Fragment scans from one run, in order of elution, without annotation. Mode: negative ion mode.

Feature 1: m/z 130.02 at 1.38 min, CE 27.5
strong, > 15 %: 130.14

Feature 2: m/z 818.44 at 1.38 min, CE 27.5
strong, > 15 %: 656.16 677.26 698.21 737.14 758.33 779.17 788.25
weak, ≤ 15 %: 485.34 617.19 626.10 707.27 737.86 738.69 779.86

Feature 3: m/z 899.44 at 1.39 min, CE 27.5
strong, > 15 %: 737.15 758.48 779.20 788.22 818.33 839.36 860.27 869.20
weak, ≤ 15 %: 485.14 647.18 698.19 707.23 809.43 819.31 827.16 881.56

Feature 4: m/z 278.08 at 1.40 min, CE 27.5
strong, > 15 %: 187.92 230.10
weak, ≤ 15 %: 100.98 116.11 158.03 161.00 200.07 218.04 260.01

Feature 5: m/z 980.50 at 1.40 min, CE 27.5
strong, > 15 %: 818.30 839.47 860.28 869.23 899.29 920.32 941.10 941.76 950.22
weak, ≤ 15 %: 485.25 545.43 647.28 664.82 707.52 728.52 736.93 737.61 758.36 779.25 779.89 788.30 809.22 826.94 861.04 870.25 900.21 921.01 950.86

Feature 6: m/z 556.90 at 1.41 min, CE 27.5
strong, > 15 %: 278.04
weak, ≤ 15 %: 187.99 230.10

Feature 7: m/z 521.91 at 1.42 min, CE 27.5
strong, > 15 %: 278.02
weak, ≤ 15 %: 188.13 230.19

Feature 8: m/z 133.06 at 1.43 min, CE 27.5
strong, > 15 %: 133.03

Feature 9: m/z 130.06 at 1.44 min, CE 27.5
strong, > 15 %: 130.16

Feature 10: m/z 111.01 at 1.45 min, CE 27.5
strong, > 15 %: 110.90

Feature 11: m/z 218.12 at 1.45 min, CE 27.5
strong, > 15 %: 87.92
weak, ≤ 15 %: 146.08

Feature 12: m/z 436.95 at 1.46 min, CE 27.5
strong, > 15 %: 218.13

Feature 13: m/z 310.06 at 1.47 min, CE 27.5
strong, > 15 %: 220.07 262.09
weak, ≤ 15 %: 148.06 160.98 190.03 250.15 289.56 292.09

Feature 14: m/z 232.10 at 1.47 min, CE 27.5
strong, > 15 %: 151.97
weak, ≤ 15 %: 79.83 80.93 150.91 153.01

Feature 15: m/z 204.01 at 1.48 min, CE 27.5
strong, > 15 %: 160.14
weak, ≤ 15 %: 161.16

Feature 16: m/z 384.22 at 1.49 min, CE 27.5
strong, > 15 %: 134.94 175.91 188.01 248.03 254.01
weak, ≤ 15 %: 128.94 134.14 135.93 249.04 255.11 273.09 283.01 339.10

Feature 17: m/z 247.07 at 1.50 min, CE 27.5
strong, > 15 %: 117.97 127.91

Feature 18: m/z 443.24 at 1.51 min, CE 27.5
strong, > 15 %: 326.09 357.19 381.21 399.25 400.42 401.17 402.19 425.12
weak, ≤ 15 %: 282.17 284.09 314.17 327.10 339.22 340.20 355.15 356.15 358.27 382.22 383.18 426.14

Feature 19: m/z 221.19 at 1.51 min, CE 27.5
strong, > 15 %: 200.11
weak, ≤ 15 %: 177.07 201.13

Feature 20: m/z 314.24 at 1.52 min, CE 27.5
strong, > 15 %: 151.98

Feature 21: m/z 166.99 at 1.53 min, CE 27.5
strong, > 15 %: 122.93 166.96
weak, ≤ 15 %: 124.12 137.95 148.99

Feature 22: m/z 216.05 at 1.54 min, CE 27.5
strong, > 15 %: 79.85 135.98
weak, ≤ 15 %: 80.87 95.79 137.10 197.09 215.96

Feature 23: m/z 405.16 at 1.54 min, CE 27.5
strong, > 15 %: 151.89 182.04 271.95 289.94 293.24 361.33 362.18
weak, ≤ 15 %: 123.89 164.10 165.19 167.92 179.02 183.11 212.05 221.19 224.99 243.06 284.21 314.35 320.14 321.23 325.98 333.14 344.27 359.21 360.08 386.19 387.07

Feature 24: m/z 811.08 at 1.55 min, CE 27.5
strong, > 15 %: 405.12

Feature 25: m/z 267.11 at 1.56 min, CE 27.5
strong, > 15 %: 134.96
weak, ≤ 15 %: 136.04

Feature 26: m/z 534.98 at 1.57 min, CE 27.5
strong, > 15 %: 267.05

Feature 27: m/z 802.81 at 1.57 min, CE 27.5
strong, > 15 %: 267.11 534.90

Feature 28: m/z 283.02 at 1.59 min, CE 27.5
strong, > 15 %: 150.97

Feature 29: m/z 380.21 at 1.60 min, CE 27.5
strong, > 15 %: 308.13 362.13
weak, ≤ 15 %: 146.09 200.09 263.14 290.10 309.19 363.16

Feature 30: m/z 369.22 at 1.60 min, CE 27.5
strong, > 15 %: 133.96 281.89
weak, ≤ 15 %: 135.02

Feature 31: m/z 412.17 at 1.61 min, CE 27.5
strong, > 15 %: 134.95 282.99
weak, ≤ 15 %: 128.03 284.10

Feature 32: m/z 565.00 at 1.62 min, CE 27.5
strong, > 15 %: 282.07

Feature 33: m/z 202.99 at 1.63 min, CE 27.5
strong, > 15 %: 122.96 172.94
weak, ≤ 15 %: 96.98 120.88 123.94 173.97 203.00

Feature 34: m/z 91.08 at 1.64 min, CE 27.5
strong, > 15 %: 91.00
weak, ≤ 15 %: 58.97 70.93 88.90

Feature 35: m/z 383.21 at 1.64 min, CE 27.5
strong, > 15 %: 221.05
weak, ≤ 15 %: 222.15

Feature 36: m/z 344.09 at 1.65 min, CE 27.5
strong, > 15 %: 190.00 282.22 300.06
weak, ≤ 15 %: 151.04 233.94 245.08 258.12 285.09 299.13 302.09 326.05

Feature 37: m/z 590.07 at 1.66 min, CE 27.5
strong, > 15 %: 244.30 245.08 344.00 506.92
weak, ≤ 15 %: 190.12 300.16 572.16

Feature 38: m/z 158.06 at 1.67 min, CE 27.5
strong, > 15 %: 115.92
weak, ≤ 15 %: 112.97 114.91 158.10

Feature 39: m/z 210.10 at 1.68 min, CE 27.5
strong, > 15 %: 192.00

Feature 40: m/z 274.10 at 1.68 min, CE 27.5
strong, > 15 %: 230.10
weak, ≤ 15 %: 173.13 256.16

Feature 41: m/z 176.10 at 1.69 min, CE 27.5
strong, > 15 %: 175.96
weak, ≤ 15 %: 129.10 146.97 148.07 149.05 156.98

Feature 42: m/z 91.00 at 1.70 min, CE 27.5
strong, > 15 %: 90.95
weak, ≤ 15 %: 58.98 70.85 88.96

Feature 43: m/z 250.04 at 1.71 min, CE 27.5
strong, > 15 %: 78.90 176.94 180.02
weak, ≤ 15 %: 125.99 136.98 169.95 171.09 178.02 180.94 187.08 205.17 206.08 206.89 231.08 232.16 232.92 235.09

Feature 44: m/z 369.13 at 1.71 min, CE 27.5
strong, > 15 %: 181.02 199.04 202.02 242.94 249.03 261.09 271.09 279.14 351.96
weak, ≤ 15 %: 158.11 168.99 211.12 217.11 231.14 241.21 270.14 289.10 296.08 307.09 309.23

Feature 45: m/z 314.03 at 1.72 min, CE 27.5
strong, > 15 %: 270.00

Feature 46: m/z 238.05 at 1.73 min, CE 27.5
strong, > 15 %: 194.10
weak, ≤ 15 %: 195.17

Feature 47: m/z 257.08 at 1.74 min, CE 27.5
strong, > 15 %: 125.06 166.98 196.03 214.15 238.10 239.98
weak, ≤ 15 %: 73.85 99.98 123.91 129.92 137.03 139.07 142.00 181.02 194.07 200.97 212.06 213.39

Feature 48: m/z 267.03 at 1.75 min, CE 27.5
strong, > 15 %: 150.92
weak, ≤ 15 %: 151.93 176.95 221.97 240.04 248.81

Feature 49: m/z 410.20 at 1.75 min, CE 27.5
strong, > 15 %: 290.15 392.17 393.10
weak, ≤ 15 %: 229.12 272.99 291.18 349.15 375.25 394.10

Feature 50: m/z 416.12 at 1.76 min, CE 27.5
strong, > 15 %: 124.96 229.97 290.00 373.19 374.15
weak, ≤ 15 %: 126.02 142.07 157.91 176.01 206.01 218.00 223.10 231.12 272.76 291.10 354.53 372.19 375.08 399.19

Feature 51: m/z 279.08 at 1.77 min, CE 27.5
strong, > 15 %: 159.95
weak, ≤ 15 %: 143.98 235.09 261.06

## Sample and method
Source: Rattus norvegicus
Mass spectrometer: Thermo Q Exactive Orbitrap
Method: negative mode, reversed phase C18-PFP
Material: brain tissue
This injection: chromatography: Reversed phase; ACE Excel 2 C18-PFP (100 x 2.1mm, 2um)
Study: Cocaine administration and withdrawal
